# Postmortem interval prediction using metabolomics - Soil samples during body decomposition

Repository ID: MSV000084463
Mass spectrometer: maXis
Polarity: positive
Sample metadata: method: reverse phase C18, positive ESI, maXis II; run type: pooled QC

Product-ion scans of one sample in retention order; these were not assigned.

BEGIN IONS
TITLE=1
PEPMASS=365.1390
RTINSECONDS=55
101.0980 64
137.0964 52
161.1030 70
205.9928 36
239.2288 72
245.7511 38
289.1888 36
365.1414 999
END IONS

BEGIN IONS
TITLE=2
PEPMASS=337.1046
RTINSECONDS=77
309.2918 36
337.1016 999
END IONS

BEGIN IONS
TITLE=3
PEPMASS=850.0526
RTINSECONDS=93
175.9837 110
223.7573 102
234.9735 135
241.9502 151
256.9346 140
267.0102 154
299.9171 127
335.3865 91
409.9356 140
411.9066 91
433.1164 107
439.9972 138
442.0008 127
479.9855 110
480.9861 105
502.9623 94
543.9595 135
563.9711 124
627.5110 138
635.9773 127
675.9276 127
675.9863 154
807.8705 124
807.9905 999
808.9601 322
809.0302 253
809.9622 173
850.0588 603
END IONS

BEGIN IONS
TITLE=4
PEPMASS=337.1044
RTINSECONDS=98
141.4368 20
223.5264 34
305.1927 32
337.0996 999
END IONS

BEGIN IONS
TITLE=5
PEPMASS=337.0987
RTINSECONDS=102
258.2387 36
264.0154 36
273.7957 36
332.1969 38
337.1007 999
END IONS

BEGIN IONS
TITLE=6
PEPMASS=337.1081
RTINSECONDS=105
149.1172 42
331.2165 134
337.1050 999
END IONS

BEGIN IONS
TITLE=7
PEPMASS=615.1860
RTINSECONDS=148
156.0058 35
161.8411 40
271.0300 158
272.0014 33
272.0435 29
273.0155 48
301.0659 99
302.0778 22
336.9907 40
337.1013 999
338.1035 105
339.1139 29
392.0312 49
578.9589 24
613.1479 23
END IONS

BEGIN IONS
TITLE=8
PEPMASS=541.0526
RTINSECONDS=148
108.0459 35
116.0322 23
155.9762 21
156.0130 282
157.0108 25
158.0121 43
270.9620 41
271.0317 999
272.0334 170
273.0305 85
END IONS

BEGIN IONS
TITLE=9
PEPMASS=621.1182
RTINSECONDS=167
135.0413 24
213.0952 23
233.1112 62
246.9184 49
269.9745 43
285.0599 91
287.9516 56
310.3089 44
332.9383 32
335.0101 47
336.9597 58
337.1015 999
338.0750 51
338.1078 209
339.1018 44
339.2033 45
344.0270 57
355.2015 58
365.0231 25
391.9716 56
393.9844 64
413.9738 74
434.9598 26
475.9961 39
496.1455 53
539.9324 55
540.0067 43
585.3485 58
END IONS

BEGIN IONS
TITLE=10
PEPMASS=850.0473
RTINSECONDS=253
166.9569 45
176.0014 37
228.9264 72
238.9689 39
283.0210 42
299.9311 133
325.1711 45
334.9584 39
339.9240 49
416.2183 41
447.9650 47
451.9604 62
463.0705 36
480.0040 38
563.9631 73
618.8622 47
655.9068 38
675.9569 97
675.9849 109
717.0824 47
807.8054 46
807.8727 90
807.9981 999
808.8594 48
808.9637 115
808.9975 176
809.0547 69
850.0485 350
END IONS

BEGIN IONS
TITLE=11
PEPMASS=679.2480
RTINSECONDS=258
164.9737 48
252.2448 22
266.9945 38
287.2016 53
337.0316 63
337.1050 620
338.0677 32
338.1070 166
339.1284 75
360.1240 60
365.1378 999
366.0647 28
366.1277 176
367.1339 31
367.1633 73
379.0810 41
439.0062 53
442.2746 44
450.9099 31
475.9928 81
485.0776 47
513.1042 31
597.8973 71
597.9483 107
615.0781 35
639.8900 71
640.0084 81
677.3014 41
END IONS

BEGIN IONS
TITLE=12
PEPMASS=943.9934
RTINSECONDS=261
329.8976 293
362.9911 999
376.1732 448
387.0310 500
426.0485 430
460.3701 999
479.0984 310
532.1541 310
574.9275 637
578.7838 482
588.6817 964
594.0367 603
600.8774 671
635.4118 724
644.7014 809
647.5944 310
724.9456 448
778.2158 258
789.9714 568
832.9952 775
851.1998 430
904.0078 826
920.9426 517
END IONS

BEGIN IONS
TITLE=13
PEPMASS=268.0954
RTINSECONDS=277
160.9928 25
177.0424 22
179.1148 15
184.0530 36
184.1105 114
195.1025 40
206.9406 24
212.1105 110
215.0103 25
223.7918 19
231.1367 35
240.0611 28
249.0608 30
251.1970 42
268.0926 999
END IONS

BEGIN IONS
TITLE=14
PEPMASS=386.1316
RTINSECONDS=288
156.0090 71
173.1906 41
199.1088 96
204.1312 41
206.1368 41
214.0837 82
215.0992 117
229.0754 112
229.1107 446
230.1203 158
231.1229 251
232.1268 114
287.2091 41
291.0448 114
293.0775 55
294.1404 43
312.0890 133
320.0757 96
320.1553 105
322.1617 112
327.0452 133
327.1197 133
332.2262 78
340.9380 69
345.2149 89
349.1946 96
355.2254 87
386.1350 999
END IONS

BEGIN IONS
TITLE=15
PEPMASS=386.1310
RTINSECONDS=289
109.9442 193
202.0911 709
213.0185 322
213.8332 730
229.0715 591
229.1031 999
230.0847 290
230.1212 462
238.1468 279
251.0902 258
261.1201 623
293.0787 322
312.0839 558
323.6857 494
326.9473 161
357.2370 398
359.2480 344
366.1806 322
367.1613 516
END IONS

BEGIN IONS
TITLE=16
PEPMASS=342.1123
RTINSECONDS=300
163.0702 187
164.0728 89
171.1775 61
184.1102 100
196.1179 55
212.0733 54
212.1061 86
241.1127 63
242.1099 59
256.0966 59
258.0668 66
268.0127 57
268.0498 76
268.0962 999
269.1022 333
276.0712 72
280.0705 58
286.1015 134
287.0998 56
288.0337 71
298.9847 69
314.0840 71
320.0939 55
326.0400 66
330.0244 55
333.0540 58
334.0957 144
340.1170 65
END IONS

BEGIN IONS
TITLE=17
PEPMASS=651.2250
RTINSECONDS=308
334.2388 24
336.0187 23
336.0458 42
336.1227 658
336.1802 23
337.0194 29
337.1034 999
338.0722 102
338.1081 253
339.1062 25
617.1771 20
END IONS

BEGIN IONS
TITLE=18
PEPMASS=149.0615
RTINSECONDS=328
134.9622 82
149.0589 999
END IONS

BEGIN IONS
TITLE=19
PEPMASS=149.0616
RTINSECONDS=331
149.0370 422
149.0616 999
END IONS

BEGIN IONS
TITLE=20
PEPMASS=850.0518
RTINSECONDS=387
234.9675 56
248.9252 66
249.9442 63
267.9987 62
289.9709 66
309.9404 56
313.0496 60
320.9315 120
321.2201 76
391.9182 74
438.9236 66
439.9932 107
451.9471 89
544.9685 62
554.9661 67
563.9614 104
583.9602 74
655.9802 83
675.9382 70
675.9989 77
775.3667 55
807.8020 55
807.8765 164
808.0063 999
809.0025 197
809.1395 74
816.4515 57
847.1008 58
END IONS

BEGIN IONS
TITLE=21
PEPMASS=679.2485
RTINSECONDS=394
178.9882 64
241.8779 43
244.9372 94
246.9693 82
335.0101 44
337.0343 58
337.1018 313
338.1047 118
339.1128 104
339.7117 41
343.2867 56
364.9979 58
365.0557 69
365.1310 999
365.9598 44
366.1236 247
366.1580 181
367.1275 56
422.7208 100
467.9151 74
484.3257 38
520.1714 77
534.9050 49
597.9504 201
630.9196 54
639.1943 54
639.9965 44
640.9490 69
END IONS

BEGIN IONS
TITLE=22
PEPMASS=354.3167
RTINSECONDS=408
114.0283 209
179.0746 233
181.0772 242
228.8367 136
246.1960 92
296.0859 359
314.2894 330
327.2124 97
328.6862 131
329.2760 175
330.8099 58
331.1039 87
331.2053 335
331.2783 887
331.3048 999
331.3389 165
332.2857 524
349.3151 228
354.3188 946
END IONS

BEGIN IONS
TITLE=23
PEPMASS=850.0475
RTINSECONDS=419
229.9263 96
245.9049 81
247.9295 198
285.1778 96
288.0041 75
317.9466 149
319.9391 68
337.0916 141
339.9438 80
366.1436 80
393.1214 110
442.0363 96
534.3829 68
543.9469 108
571.0448 68
583.9706 63
592.0074 90
593.3293 68
608.8774 96
655.1871 71
675.9806 195
676.3469 63
807.9955 999
808.9867 116
809.0298 189
811.0939 68
813.1470 72
850.0455 359
END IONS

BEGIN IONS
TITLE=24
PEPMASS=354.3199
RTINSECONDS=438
77.0098 97
80.9496 60
117.0708 108
197.2139 67
231.0531 67
247.1816 113
284.0672 32
286.1287 69
288.9359 92
308.1556 48
313.2777 72
313.3055 152
314.2974 85
325.9621 85
331.2115 90
331.2996 651
332.3007 164
333.7280 32
334.2895 78
349.3003 110
350.3063 117
354.3224 999
END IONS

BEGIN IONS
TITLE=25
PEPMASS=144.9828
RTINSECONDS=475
121.9516 106
121.9669 359
122.9727 141
131.9576 212
144.9804 999
END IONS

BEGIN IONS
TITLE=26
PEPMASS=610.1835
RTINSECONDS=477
140.0707 185
210.9981 138
225.0310 128
226.0456 136
239.1007 136
240.8496 176
248.9890 152
265.0123 176
283.0578 171
284.9757 125
285.0127 396
285.9349 152
299.0711 149
314.1044 155
354.9600 147
355.0667 999
356.0284 149
356.0749 684
357.0630 277
374.0948 119
402.9564 201
415.0321 217
416.0002 147
420.9944 144
429.0867 130
577.0410 155
577.9903 176
610.1778 565
END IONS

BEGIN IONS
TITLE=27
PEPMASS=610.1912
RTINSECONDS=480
221.0778 271
239.0795 235
239.1025 279
281.0538 195
284.9681 231
285.0056 470
286.0229 271
299.0555 450
301.0541 179
337.0163 191
354.9589 231
355.0183 334
355.0649 999
356.0162 179
356.0759 541
357.0533 199
357.0813 203
371.0312 175
373.0574 191
375.0667 239
385.2509 179
385.9486 167
403.9202 167
415.0362 326
419.0045 374
474.8149 179
489.0326 171
610.1839 916
END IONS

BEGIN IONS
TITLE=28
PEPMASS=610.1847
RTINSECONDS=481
221.0690 148
223.0555 103
239.0981 261
240.1017 197
279.0263 93
285.0123 195
286.0088 122
287.9723 88
299.0648 622
301.0693 93
326.2117 117
344.9696 110
345.9577 105
355.0224 151
355.0660 999
357.0680 159
359.0345 93
371.0852 110
372.9973 90
373.0912 209
415.0312 110
418.9385 100
419.0073 127
489.0545 127
569.0206 109
578.1165 93
593.0632 122
610.1833 782
END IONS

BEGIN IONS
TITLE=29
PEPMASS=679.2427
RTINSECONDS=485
182.9032 67
245.2588 79
249.9637 82
266.0397 27
302.8008 60
337.0292 67
337.1025 859
338.0732 52
338.1093 89
353.2256 31
353.2798 67
365.0027 62
365.0544 65
365.1331 999
366.1391 251
367.1430 69
434.8131 26
441.2631 60
508.2545 69
539.0295 64
551.2146 48
551.2904 45
565.4922 38
597.8817 44
608.3931 48
650.7814 55
657.0273 60
663.4400 55
END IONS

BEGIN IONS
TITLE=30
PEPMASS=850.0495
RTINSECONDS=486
229.9093 79
246.9292 91
248.9161 187
253.0645 76
277.0622 76
278.9852 106
319.9253 108
337.1057 295
340.1075 102
352.9774 91
356.8864 102
452.9134 91
462.9795 112
584.9758 74
585.9752 138
655.9746 70
675.9474 74
675.9979 89
685.4523 114
695.9956 110
807.8726 225
807.9135 151
807.9969 999
808.8903 74
808.9471 81
809.0101 204
811.2531 76
850.0410 501
END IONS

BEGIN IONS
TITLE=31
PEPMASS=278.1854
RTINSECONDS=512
80.9478 226
161.0984 141
164.1706 64
184.8897 219
203.0833 205
205.0884 74
233.1270 145
238.0681 155
278.1859 999
END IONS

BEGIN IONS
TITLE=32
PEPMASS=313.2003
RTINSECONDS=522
149.0585 999
156.8244 81
183.0948 279
227.8168 50
230.0816 266
242.0518 149
245.2554 54
268.1029 225
271.1042 162
275.0116 185
296.0705 85
311.3119 171
313.1961 468
END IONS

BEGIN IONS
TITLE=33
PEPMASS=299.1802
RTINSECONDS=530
149.1373 162
160.9227 192
183.0997 134
196.0671 98
217.0008 55
246.2408 113
252.8744 107
284.0298 171
299.1821 999
END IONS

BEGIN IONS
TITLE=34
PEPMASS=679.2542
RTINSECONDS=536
251.0503 76
254.9736 84
327.0419 149
337.0936 494
338.1091 300
340.0771 100
365.1362 999
366.1430 146
383.1530 74
384.0587 72
384.1392 84
439.1969 203
440.1740 87
441.1486 72
495.2569 299
496.2174 74
496.2676 146
551.3120 183
552.3060 87
552.3416 136
607.3679 204
608.3881 113
663.1776 99
663.3658 137
663.4415 405
664.4033 99
664.4688 262
665.4211 90
END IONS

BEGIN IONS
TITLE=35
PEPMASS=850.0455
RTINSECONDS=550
115.1128 90
174.1584 109
232.9323 90
234.9682 112
246.8980 112
248.9251 112
291.2291 112
297.0824 109
297.8901 90
299.9163 109
320.9272 218
344.2335 77
348.9727 101
359.9483 111
365.1398 97
445.0936 111
471.9530 89
543.9498 118
544.3949 104
563.9779 126
655.9789 106
675.9234 99
675.9869 85
787.9968 90
807.9343 312
807.9937 999
808.9760 118
809.0249 240
END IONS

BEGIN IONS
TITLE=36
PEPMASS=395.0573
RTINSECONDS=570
191.0017 177
196.1307 173
212.9814 132
225.0686 366
238.9520 201
260.8747 78
263.0701 74
288.0165 53
313.1760 144
336.0956 164
336.9612 136
336.9923 201
337.0942 999
338.0732 177
342.8529 78
349.9681 160
351.9289 234
357.1884 226
377.3115 201
393.0129 132
393.2392 127
393.3128 247
END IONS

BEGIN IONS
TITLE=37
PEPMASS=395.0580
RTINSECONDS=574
158.9536 169
167.0603 162
207.2041 62
272.9774 66
336.1072 128
337.0493 152
337.1016 999
337.7654 45
393.3037 197
END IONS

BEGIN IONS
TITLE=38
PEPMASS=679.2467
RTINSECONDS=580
133.9763 29
222.1212 33
243.0813 29
243.9494 26
270.9991 29
289.1666 27
313.8898 45
322.8023 23
337.0128 81
337.1037 552
338.1140 125
338.2252 27
339.0135 21
365.0236 31
365.1335 999
365.1794 45
366.0491 40
366.1413 273
408.3433 36
439.1897 23
445.1475 25
465.9485 30
495.3049 28
496.2786 21
551.3185 28
663.4331 34
END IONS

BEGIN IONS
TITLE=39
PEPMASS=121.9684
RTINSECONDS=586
121.9463 457
121.9678 999
122.0939 80
END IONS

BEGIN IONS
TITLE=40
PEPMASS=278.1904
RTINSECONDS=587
179.0574 157
219.1067 58
237.9846 198
278.1880 999
END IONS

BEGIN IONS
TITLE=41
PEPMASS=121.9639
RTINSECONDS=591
121.9668 999
122.1527 51
END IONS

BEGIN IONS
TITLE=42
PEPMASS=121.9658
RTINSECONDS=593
117.8866 55
121.9641 999
END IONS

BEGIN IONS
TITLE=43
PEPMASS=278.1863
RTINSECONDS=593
90.9782 550
129.0701 540
149.0285 347
155.0872 489
156.0945 622
162.0056 184
184.9856 510
191.0640 469
191.0867 611
197.0824 184
205.1031 448
208.8361 326
217.0226 887
218.1027 459
232.8038 296
233.1335 999
234.1090 336
259.0245 133
END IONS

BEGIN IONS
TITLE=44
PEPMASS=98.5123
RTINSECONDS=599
79.9498 335
87.0016 922
88.0033 461
90.9478 657
96.0094 999
END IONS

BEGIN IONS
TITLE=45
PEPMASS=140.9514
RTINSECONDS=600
83.9272 40
90.9465 75
97.9496 25
97.9719 93
100.9474 55
106.9405 48
106.9640 34
107.9539 34
108.9601 129
111.9693 28
112.9615 63
113.9600 182
114.9864 29
115.9706 43
117.9617 58
118.9429 31
118.9693 52
119.9756 31
125.9571 91
128.9550 48
129.9598 27
129.9902 55
130.9684 28
131.9739 379
132.9456 21
133.9824 21
137.9631 34
140.9505 999
END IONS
